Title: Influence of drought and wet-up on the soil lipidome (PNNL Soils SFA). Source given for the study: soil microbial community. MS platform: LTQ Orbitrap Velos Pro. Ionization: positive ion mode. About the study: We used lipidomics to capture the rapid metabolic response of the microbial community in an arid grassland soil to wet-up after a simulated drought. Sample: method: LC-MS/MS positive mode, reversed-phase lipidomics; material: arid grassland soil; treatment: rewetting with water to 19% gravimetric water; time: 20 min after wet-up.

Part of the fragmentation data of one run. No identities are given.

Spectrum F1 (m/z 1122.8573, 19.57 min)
|MZ|Abundance|
|---|---|
|587.6771|4|
|591.4568|3|
|630.5412|5|
|637.5600|5|
|651.7940|4|
|669.8259|17|
|687.6797|63|
|701.7493|11|
|719.6902|100|
|720.6395|6|
|751.6721|51|
|752.7689|4|
|760.2814|4|
|783.7662|61|
|923.0692|5|
|1086.8621|5|
|1104.9775|29|
|1105.8730|6|

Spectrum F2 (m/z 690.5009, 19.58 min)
|MZ|Abundance|
|---|---|
|95.0852|3|
|109.1009|2|
|164.0928|100|
|184.0732|11|
|237.2209|2|
|549.4869|31|

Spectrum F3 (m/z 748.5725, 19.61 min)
|MZ|Abundance|
|---|---|
|184.0211|100|
|185.0205|26|
|186.1041|8|
|468.5056|3|
|480.4751|3|
|484.4683|3|
|486.5270|9|
|498.4622|8|
|500.5526|2|
|568.5341|3|
|593.6017|6|
|688.7899|5|
|705.7729|4|
|706.8097|23|
|712.8580|2|
|729.9117|8|
|730.7657|29|

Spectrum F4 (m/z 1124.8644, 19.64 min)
|MZ|Abundance|
|---|---|
|670.1689|12|
|684.8066|14|
|685.6526|17|
|689.8151|18|
|719.9573|22|
|720.9160|57|
|721.8201|50|
|751.9241|30|
|752.6835|27|
|753.8158|38|
|784.6368|21|
|785.8057|30|
|846.7989|14|
|1079.9797|15|
|1089.1390|28|
|1093.1527|21|
|1106.9541|100|
|1108.0815|12|

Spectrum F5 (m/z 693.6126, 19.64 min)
|MZ|Abundance|
|---|---|
|164.0380|17|
|165.0701|8|
|184.0239|43|
|350.2685|100|
|352.2942|43|
|366.3022|26|
|368.2775|8|
|380.3382|39|
|409.3593|25|
|411.3993|10|
|439.3715|7|
|537.5460|6|
|538.5533|39|
|552.5809|11|
|634.5650|10|
|657.7550|6|
|674.7429|30|
|675.7252|62|

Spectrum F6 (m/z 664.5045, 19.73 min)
|MZ|Abundance|
|---|---|
|136.0615|100|
|137.0649|26|
|664.5043|67|

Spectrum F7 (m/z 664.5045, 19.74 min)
|MZ|Abundance|
|---|---|
|135.9970|100|
|136.9616|33|
|138.0921|4|
|282.3096|4|
|300.3735|2|
|365.3679|3|
|370.3346|2|
|383.3243|4|
|384.3556|3|
|456.4079|2|
|509.5511|5|
|523.6641|3|
|591.5778|11|
|608.5149|5|
|628.7498|6|
|645.6710|9|
|646.6564|62|

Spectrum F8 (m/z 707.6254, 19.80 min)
|MZ|Abundance|
|---|---|
|115.0863|1|
|116.0703|5|
|166.0722|1|
|184.0731|20|
|185.0768|3|
|366.2999|32|
|367.3028|5|
|384.3102|2|
|425.3731|8|
|426.3767|2|
|707.6290|100|

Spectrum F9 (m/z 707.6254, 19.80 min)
|MZ|Abundance|
|---|---|
|184.0235|36|
|185.0749|3|
|338.3502|3|
|366.3316|100|
|367.3472|4|
|377.4007|3|
|384.3531|6|
|425.4170|20|
|648.7222|4|
|688.7449|5|
|689.7113|13|

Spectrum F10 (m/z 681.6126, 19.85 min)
|MZ|Abundance|
|---|---|
|338.2617|100|
|339.2535|9|
|356.3331|6|
|366.3098|7|
|380.3323|6|
|397.3301|21|
|398.3155|3|
|425.3797|2|
|622.6374|5|
|645.7183|3|
|662.7620|7|
|663.7255|18|

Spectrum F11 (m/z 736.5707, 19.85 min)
|MZ|Abundance|
|---|---|
|95.0851|4|
|133.1010|4|
|184.0731|41|
|185.0767|8|
|259.2416|13|
|263.2365|6|
|276.2681|100|
|280.2628|37|
|294.2787|12|
|346.3095|6|
|358.3100|4|
|376.3203|16|
|510.5027|19|
|526.4974|15|
|538.4971|41|
|540.5138|6|
|556.5080|15|
|558.5237|6|

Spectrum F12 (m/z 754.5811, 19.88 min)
|MZ|Abundance|
|---|---|
|104.1065|6|
|184.0729|100|
|326.3390|4|
|354.3717|3|
|466.3230|2|
|574.5176|3|
|613.5167|4|
|704.6519|5|
|718.6705|5|
|722.6640|13|
|736.6835|23|

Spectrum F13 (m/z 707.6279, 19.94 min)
|MZ|Abundance|
|---|---|
|166.0319|2|
|184.0302|3|
|366.3363|100|
|367.3328|13|
|378.3320|5|
|384.3241|6|
|406.3707|5|
|425.4144|20|
|426.4187|4|
|648.6305|4|
|689.7003|4|

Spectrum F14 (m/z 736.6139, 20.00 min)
|MZ|Abundance|
|---|---|
|184.0732|24|
|185.0768|4|
|236.1490|5|
|259.2421|2|
|276.2682|17|
|280.2630|7|
|368.3881|2|
|369.3916|2|
|376.3204|3|
|454.3522|5|
|472.3626|25|
|482.3835|6|
|500.3940|28|
|510.5029|3|
|526.4980|2|
|538.4975|7|
|556.5078|2|
|736.6074|100|

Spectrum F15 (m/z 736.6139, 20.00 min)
|MZ|Abundance|
|---|---|
|183.9872|14|
|280.2014|7|
|368.3829|21|
|369.3921|15|
|394.4328|7|
|454.4009|37|
|455.4268|7|
|472.4063|79|
|473.4194|16|
|482.4405|32|
|483.5276|7|
|500.4278|100|
|501.4321|19|
|538.5638|44|
|556.5404|78|
|558.5547|16|
|574.5803|27|
|718.6603|10|

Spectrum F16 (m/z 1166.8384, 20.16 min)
|MZ|Abundance|
|---|---|
|592.3949|5|
|625.4486|8|
|643.4498|59|
|657.4907|4|
|661.4413|100|
|662.2125|2|
|675.4747|9|
|983.9179|2|
|1001.9506|3|
|1148.9268|24|

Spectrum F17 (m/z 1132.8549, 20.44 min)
|MZ|Abundance|
|---|---|
|478.2444|2|
|496.4326|3|
|558.5320|7|
|591.4589|8|
|609.4554|53|
|627.4757|100|
|645.5555|4|
|983.8953|2|
|1001.9153|10|
|1115.0073|26|
|1115.8041|3|

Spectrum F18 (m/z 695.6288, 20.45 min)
|MZ|Abundance|
|---|---|
|338.2821|6|
|366.3673|100|
|367.3573|8|
|384.3862|6|
|394.4083|15|
|425.4598|21|
|453.4685|3|
|636.7524|5|
|659.7770|2|
|676.7335|14|
|677.7372|27|

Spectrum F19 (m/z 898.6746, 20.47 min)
|MZ|Abundance|
|---|---|
|232.0828|6|
|336.1769|100|
|354.1936|46|
|880.7745|19|

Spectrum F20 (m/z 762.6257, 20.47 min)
|MZ|Abundance|
|---|---|
|184.0360|13|
|185.0083|3|
|236.2177|4|
|480.4420|34|
|481.4521|3|
|482.4693|32|
|483.4614|2|
|498.4582|72|
|499.4574|5|
|500.4605|100|
|501.4962|7|
|607.6349|4|
|719.7833|6|
|720.8627|9|
|743.7941|7|
|744.7451|11|

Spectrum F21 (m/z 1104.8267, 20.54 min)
|MZ|Abundance|
|---|---|
|99.0437|1|
|101.0593|1|
|129.0545|1|
|161.0808|1|
|1104.8278|100|

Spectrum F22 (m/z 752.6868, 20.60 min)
|MZ|Abundance|
|---|---|
|380.4190|2|
|425.3729|16|
|487.3973|2|
|495.4352|9|
|717.7502|29|
|733.8813|2|
|735.0236|21|
|735.7501|100|
|736.6010|3|

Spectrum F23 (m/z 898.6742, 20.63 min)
|MZ|Abundance|
|---|---|
|232.1307|5|
|336.1220|100|
|354.1740|41|
|607.3729|8|
|648.6434|2|
|818.8890|3|
|880.6419|25|
|881.7083|3|

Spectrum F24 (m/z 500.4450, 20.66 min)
|MZ|Abundance|
|---|---|
|149.0593|5|
|163.0525|7|
|177.1890|5|
|191.1725|12|
|217.2278|4|
|231.2188|7|
|233.1900|4|
|255.2360|4|
|273.2406|6|
|290.2151|4|
|369.3781|3|
|435.4096|4|
|447.4420|7|
|455.4359|34|
|464.4624|8|
|465.5029|9|
|482.4537|100|
|483.4184|17|

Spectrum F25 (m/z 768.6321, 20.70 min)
|MZ|Abundance|
|---|---|
|144.1016|1|
|162.1121|1|
|184.0731|16|
|236.1489|4|
|382.2953|1|
|454.3523|4|
|469.3627|1|
|472.3628|1|
|482.3837|5|
|487.3740|3|
|488.3760|1|
|497.4328|1|
|500.3941|41|
|504.3892|10|
|736.6071|7|
|768.6366|100|

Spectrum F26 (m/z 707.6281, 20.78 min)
|MZ|Abundance|
|---|---|
|184.0493|6|
|338.3578|6|
|366.3370|100|
|367.3236|12|
|384.3500|5|
|425.4333|20|
|552.6309|3|
|566.6068|3|
|648.6105|5|
|688.7845|2|
|689.7776|6|

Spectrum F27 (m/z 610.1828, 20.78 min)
|MZ|Abundance|
|---|---|
|147.0656|8|
|149.0448|10|
|221.0843|33|
|239.0947|6|
|266.9990|17|
|281.0508|24|
|285.0092|14|
|299.0615|9|
|326.9655|3|
|344.9764|2|
|355.0696|100|
|400.9844|16|
|415.0363|10|
|418.9949|3|

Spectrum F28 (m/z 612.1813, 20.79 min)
|MZ|Abundance|
|---|---|
|147.0654|11|
|149.0446|15|
|221.0841|38|
|222.0844|10|
|223.0805|15|
|266.9987|16|
|268.9958|12|
|281.0506|21|
|282.0508|9|
|283.0477|15|
|285.0090|12|
|287.0061|10|
|299.0612|8|
|355.0695|60|
|356.0702|39|
|357.0673|100|
|402.9820|20|
|417.0341|12|

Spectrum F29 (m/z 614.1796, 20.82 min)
|MZ|Abundance|
|---|---|
|147.0654|9|
|149.0446|14|
|221.0840|23|
|222.0847|14|
|223.0805|29|
|268.9955|16|
|281.0507|11|
|282.0506|10|
|283.0474|20|
|287.0060|15|
|355.0698|20|
|356.0701|25|
|357.0671|100|
|358.0671|43|
|359.0648|61|
|402.9821|12|
|404.9790|15|
|419.0311|11|

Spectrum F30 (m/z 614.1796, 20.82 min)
|MZ|Abundance|
|---|---|
|221.0016|3|
|223.0487|5|
|281.0009|2|
|282.0278|2|
|283.1206|6|
|284.9939|3|
|355.0646|20|
|356.1012|29|
|357.0688|100|
|358.0558|55|
|359.0337|72|
|373.0816|5|
|374.0309|3|
|375.0681|5|
|581.1859|11|
|597.2459|6|

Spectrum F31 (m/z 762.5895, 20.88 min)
|MZ|Abundance|
|---|---|
|184.0227|100|
|185.0401|19|
|186.0414|7|
|480.3873|3|
|482.5029|2|
|498.4319|5|
|500.4099|5|
|744.8168|4|

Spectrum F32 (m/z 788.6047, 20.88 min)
|MZ|Abundance|
|---|---|
|184.0346|100|
|185.0248|27|
|186.0759|10|
|770.7460|4|

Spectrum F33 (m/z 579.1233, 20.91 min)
|MZ|Abundance|
|---|---|
|221.0666|21|
|222.0721|10|
|223.1393|20|
|247.7444|8|
|281.0276|17|
|283.1465|12|
|296.7771|7|
|308.2786|14|
|354.9984|26|
|356.1199|13|
|357.1183|59|
|391.3958|6|
|416.0237|8|
|417.0474|47|
|491.1257|34|
|550.6711|11|
|560.5338|100|
|561.6377|47|

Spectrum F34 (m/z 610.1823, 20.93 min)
|MZ|Abundance|
|---|---|
|147.0655|7|
|149.0447|10|
|221.0842|33|
|239.0946|6|
|266.9988|18|
|281.0507|23|
|285.0092|14|
|299.0614|9|
|326.9653|4|
|344.9763|2|
|355.0695|100|
|400.9843|15|
|415.0360|10|
|418.9948|2|

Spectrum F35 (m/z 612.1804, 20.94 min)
|MZ|Abundance|
|---|---|
|147.0654|11|
|149.0446|15|
|221.0840|38|
|222.0843|10|
|223.0805|15|
|266.9987|16|
|267.9989|7|
|268.9958|12|
|281.0505|22|
|282.0506|9|
|283.0476|17|
|285.0089|12|
|287.0059|9|
|355.0693|63|
|356.0699|38|
|357.0671|100|
|402.9819|19|
|417.0344|12|

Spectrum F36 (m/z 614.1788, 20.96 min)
|MZ|Abundance|
|---|---|
|147.0652|10|
|149.0445|13|
|221.0840|23|
|222.0845|12|
|223.0806|27|
|268.9956|18|
|281.0505|10|
|282.0510|10|
|283.0477|23|
|287.0060|16|
|355.0693|20|
|356.0703|27|
|357.0670|100|
|358.0673|49|
|359.0649|63|
|402.9814|12|
|403.9815|9|
|404.9791|14|

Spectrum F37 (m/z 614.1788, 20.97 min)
|MZ|Abundance|
|---|---|
|221.0811|4|
|223.1117|4|
|283.0060|6|
|355.0877|18|
|356.1125|29|
|357.0663|100|
|358.0668|59|
|359.0684|72|
|373.0795|6|
|374.1178|4|
|375.0918|4|
|419.0883|3|
|581.2288|14|
|597.1061|8|

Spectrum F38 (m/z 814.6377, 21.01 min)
|MZ|Abundance|
|---|---|
|204.1317|3|
|558.4737|5|
|770.7747|100|
|771.6332|2|
|796.7475|6|

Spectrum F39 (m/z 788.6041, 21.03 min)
|MZ|Abundance|
|---|---|
|184.0200|100|
|185.0236|30|
|186.0101|11|
|770.7637|5|

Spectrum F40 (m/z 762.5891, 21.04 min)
|MZ|Abundance|
|---|---|
|184.0229|100|
|185.0159|24|
|186.0256|7|
|498.5022|4|
|500.4460|3|
|502.4432|4|
|744.7068|4|

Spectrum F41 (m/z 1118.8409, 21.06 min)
|MZ|Abundance|
|---|---|
|111.0438|1|
|115.0750|1|
|143.0701|3|
|1118.8428|100|

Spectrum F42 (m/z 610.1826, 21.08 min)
|MZ|Abundance|
|---|---|
|147.0654|8|
|149.0446|10|
|221.0842|32|
|239.0945|6|
|266.9987|16|
|281.0506|23|
|285.0090|14|
|299.0613|8|
|326.9654|4|
|344.9766|2|
|355.0694|100|
|400.9843|15|
|415.0359|11|
|418.9951|3|

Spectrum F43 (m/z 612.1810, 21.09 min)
|MZ|Abundance|
|---|---|
|147.0654|12|
|149.0445|12|
|221.0839|40|
|222.0840|10|
|223.0808|14|
|266.9986|15|
|268.9954|13|
|281.0504|21|
|282.0509|8|
|283.0476|16|
|285.0089|11|
|287.0067|8|
|299.0611|7|
|355.0692|63|
|356.0697|36|
|357.0670|100|
|402.9814|19|
|417.0351|12|

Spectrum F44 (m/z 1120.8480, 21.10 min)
|MZ|Abundance|
|---|---|
|111.0437|1|
|143.0701|2|
|1120.8459|100|

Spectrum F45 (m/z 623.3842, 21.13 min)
|MZ|Abundance|
|---|---|
|511.2889|13|
|567.3536|100|
|567.9962|2|
|605.6259|5|
|606.6154|17|

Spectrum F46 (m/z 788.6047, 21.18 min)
|MZ|Abundance|
|---|---|
|184.0378|100|
|185.0136|26|
|186.0311|10|
|564.5854|3|
|770.7675|5|
|788.6073|21|

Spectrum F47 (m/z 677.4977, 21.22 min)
|MZ|Abundance|
|---|---|
|151.0216|100|
|379.3804|2|
|536.6964|3|
|658.6804|9|
|659.6867|13|

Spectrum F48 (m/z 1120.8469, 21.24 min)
|MZ|Abundance|
|---|---|
|1120.2278|100|
|1121.0330|83|

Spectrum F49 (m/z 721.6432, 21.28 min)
|MZ|Abundance|
|---|---|
|366.3897|3|
|378.3844|2|
|380.4052|100|
|381.3846|23|
|398.4112|6|
|439.4835|21|
|440.5067|6|
|662.7258|4|

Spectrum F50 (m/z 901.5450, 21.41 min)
|MZ|Abundance|
|---|---|
|605.3010|69|
|623.3330|36|
|855.7275|2|
|873.7512|20|
|882.9352|13|
|883.6354|100|
|884.6669|4|

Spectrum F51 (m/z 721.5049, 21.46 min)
|MZ|Abundance|
|---|---|
|116.0701|21|
|184.0729|40|
|185.0765|3|
|265.2538|3|
|336.3255|2|
|366.3020|5|
|378.2981|7|
|380.3152|100|
|392.1100|2|
|398.3262|4|
|439.3889|21|
|495.2357|5|
|552.3185|3|
|566.5214|4|

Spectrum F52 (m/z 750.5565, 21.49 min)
|MZ|Abundance|
|---|---|
|102.1319|13|
|184.0727|100|
|185.0764|21|
|193.0023|13|
|236.1478|22|
|264.0723|11|
|458.2629|13|
|470.3772|16|
|486.3762|43|
|488.3912|34|
|495.2528|77|
|496.2315|28|
|497.2438|14|
|498.3767|98|
|500.3960|54|
|551.3157|87|
|678.1478|12|
|681.6259|12|

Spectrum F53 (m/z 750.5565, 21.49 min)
|MZ|Abundance|
|---|---|
|183.9862|9|
|364.2566|7|
|470.5111|8|
|480.2836|5|
|482.4647|11|
|486.5045|12|
|488.4172|8|
|494.4601|7|
|498.3893|41|
|500.4578|23|
|514.5806|5|
|603.6498|3|
|607.3629|9|
|609.6370|7|
|663.4785|100|
|714.7552|4|
|731.9340|12|
|732.7742|31|

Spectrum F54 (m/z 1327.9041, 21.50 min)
|MZ|Abundance|
|---|---|
|383.3107|2|
|439.3058|3|
|440.3484|5|
|441.3036|4|
|495.3249|18|
|496.3431|23|
|497.3842|5|
|551.3361|13|
|552.4382|26|
|553.5565|5|
|607.4443|16|
|608.5240|28|
|609.5712|8|
|663.5029|58|
|664.5203|100|
|665.6489|50|

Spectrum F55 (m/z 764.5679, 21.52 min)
|MZ|Abundance|
|---|---|
|183.9893|100|
|184.9911|27|
|185.9929|7|
|482.4570|3|
|500.5853|8|
|609.7468|7|
|650.7990|2|
|745.6933|3|
|746.7906|13|

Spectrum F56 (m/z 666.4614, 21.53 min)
|MZ|Abundance|
|---|---|
|260.2371|7|
|261.2207|7|
|278.2465|10|
|296.2569|7|
|439.1906|4|
|440.2054|8|
|441.2074|12|
|442.2114|8|
|495.2524|5|
|496.2676|29|
|497.2713|100|
|498.2737|96|
|552.3288|11|
|553.3339|50|
|554.3367|93|
|609.3960|8|
|610.3985|30|
|648.5905|19|

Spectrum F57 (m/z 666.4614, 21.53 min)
|MZ|Abundance|
|---|---|
|552.4570|2|
|553.4243|9|
|554.3849|13|
|608.6508|4|
|609.4921|30|
|610.4251|100|
|611.1832|3|
|648.6256|23|

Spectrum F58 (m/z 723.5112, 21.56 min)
|MZ|Abundance|
|---|---|
|116.0704|28|
|117.0735|5|
|193.8748|4|
|265.2508|4|
|367.3016|6|
|380.3154|88|
|381.3183|100|
|382.3205|15|
|399.3265|5|
|439.1761|8|
|439.3890|17|
|440.3925|24|
|486.4145|7|
|495.2523|7|
|496.2394|9|
|552.3068|9|
|674.8523|4|
|678.6810|4|

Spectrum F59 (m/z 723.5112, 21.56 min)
|MZ|Abundance|
|---|---|
|366.4383|7|
|380.3109|68|
|381.3931|100|
|382.4426|18|
|398.4271|5|
|399.4207|5|
|411.4614|6|
|439.5018|14|
|440.4548|20|
|472.5454|12|
|486.3856|10|
|542.6109|7|
|635.2518|6|
|663.7639|15|
|664.6497|43|
|704.7728|36|
|705.6898|56|
|706.6135|15|

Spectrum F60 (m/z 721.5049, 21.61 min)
|MZ|Abundance|
|---|---|
|116.0704|15|
|165.0298|7|
|184.0732|93|
|241.2493|7|
|297.8146|7|
|372.2891|6|
|380.3148|100|
|439.3887|29|
|495.2365|21|
|496.2405|7|
|497.2728|6|
|551.3155|12|
|566.5263|9|
|584.5518|7|
|603.3428|6|
|607.3766|12|
|674.7684|7|
|682.1135|6|

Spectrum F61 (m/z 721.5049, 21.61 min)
|MZ|Abundance|
|---|---|
|184.1157|22|
|265.2596|5|
|352.3320|6|
|366.3197|9|
|378.3881|8|
|380.4326|100|
|381.4398|7|
|398.4590|8|
|439.4935|16|
|565.6146|34|
|566.6369|57|
|580.6746|15|
|653.5743|8|
|661.7007|4|
|662.9940|4|
|677.8909|4|
|703.7083|34|
|704.7603|5|

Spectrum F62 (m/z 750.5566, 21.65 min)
|MZ|Abundance|
|---|---|
|150.1405|29|
|153.1178|26|
|167.0410|30|
|176.2200|32|
|184.0735|94|
|233.8456|30|
|422.1937|28|
|439.1643|43|
|446.0079|28|
|474.2594|30|
|486.3794|53|
|490.3758|32|
|495.2364|100|
|498.3802|98|
|551.3108|67|
|587.2441|35|
|607.3762|82|
|669.5626|31|

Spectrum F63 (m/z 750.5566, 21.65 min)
|MZ|Abundance|
|---|---|
|349.3485|4|
|470.5540|5|
|480.4178|5|
|482.5577|5|
|486.5127|9|
|488.4614|7|
|494.5564|4|
|498.5101|13|
|500.4901|8|
|580.0264|5|
|581.6958|5|
|607.4938|6|
|609.7004|10|
|663.5856|100|
|692.7450|5|
|714.9337|6|
|731.7162|14|
|732.7059|47|

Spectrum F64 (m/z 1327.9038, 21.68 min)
|MZ|Abundance|
|---|---|
|495.2950|14|
|496.3138|38|
|551.4957|12|
|552.3835|13|
|553.4023|13|
|607.5816|23|
|608.4571|18|
|663.5457|50|
|664.5507|100|
|665.5461|51|
|666.1518|5|
|724.9318|5|
|865.8450|5|
|899.8032|5|
|995.3647|5|
|1144.0065|5|
|1257.9530|5|
|1310.1409|26|

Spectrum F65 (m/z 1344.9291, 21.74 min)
|MZ|Abundance|
|---|---|
|487.2950|11|
|507.7080|10|
|515.5135|7|
|653.8566|9|
|891.8768|12|
|915.9067|11|
|916.6132|10|
|952.8817|8|
|1008.9172|17|
|1047.5592|10|
|1061.2288|10|
|1065.4948|10|
|1066.7227|9|
|1137.8358|10|
|1143.2202|11|
|1184.9572|12|
|1327.0123|100|
|1328.0642|11|

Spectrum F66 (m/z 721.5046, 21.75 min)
|MZ|Abundance|
|---|---|
|95.9124|5|
|116.0704|16|
|126.1511|5|
|184.0730|79|
|286.2843|5|
|345.0151|5|
|366.3043|6|
|373.0088|5|
|380.3152|100|
|418.7554|5|
|439.3901|17|
|444.0869|6|
|492.4352|5|
|552.3404|6|
|566.5215|26|
|671.1259|6|

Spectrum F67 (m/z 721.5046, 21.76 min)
|MZ|Abundance|
|---|---|
|184.1340|17|
|366.3961|4|
|380.2769|100|
|381.4261|7|
|413.4898|4|
|439.4576|13|
|565.6185|27|
|566.6808|79|
|579.8243|16|
|580.6214|36|
|581.5756|4|
|653.4384|5|
|665.5456|5|
|686.6407|4|
|689.7901|6|
|702.8148|26|
|703.7961|56|
|705.0230|8|

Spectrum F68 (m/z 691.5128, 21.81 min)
|MZ|Abundance|
|---|---|
|150.1255|13|
|151.0070|100|
|164.0145|25|
|523.5131|27|
|550.5609|29|
|672.5919|8|
|673.7565|20|

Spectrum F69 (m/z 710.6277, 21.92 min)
|MZ|Abundance|
|---|---|
|366.3508|3|
|486.5308|16|
|488.5329|100|
|489.4676|10|
|674.7401|2|
|691.9266|4|
|692.8038|22|

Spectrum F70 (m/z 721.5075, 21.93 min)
|MZ|Abundance|
|---|---|
|97.1007|3|
|116.0702|20|
|123.1160|4|
|184.0729|65|
|185.0770|7|
|265.2504|4|
|324.2519|11|
|352.2858|6|
|380.3152|100|
|398.3232|5|
|411.3543|3|
|439.3894|25|
|478.8620|3|
|580.5375|34|

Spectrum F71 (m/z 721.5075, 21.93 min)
|MZ|Abundance|
|---|---|
|183.9655|5|
|324.2029|2|
|352.2303|3|
|380.3229|25|
|439.4171|8|
|565.5914|2|
|566.6265|2|
|579.6213|19|
|580.5860|100|
|581.3136|4|
|702.6904|8|
|703.6489|13|

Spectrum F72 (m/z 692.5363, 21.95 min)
|MZ|Abundance|
|---|---|
|164.0926|24|
|165.0968|6|
|692.5357|100|

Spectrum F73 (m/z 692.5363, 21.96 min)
|MZ|Abundance|
|---|---|
|162.0473|2|
|164.0676|100|
|165.0723|33|
|674.7371|6|

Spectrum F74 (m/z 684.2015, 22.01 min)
|MZ|Abundance|
|---|---|
|147.0655|13|
|149.0448|17|
|207.0322|13|
|221.0843|39|
|223.0634|5|
|225.0428|15|
|239.0947|7|
|266.9989|11|
|281.0508|17|
|285.0093|9|
|299.0613|7|
|341.0176|100|
|355.0697|54|
|359.0280|40|
|400.9846|13|
|415.0360|3|
|429.0883|33|
|475.0029|5|
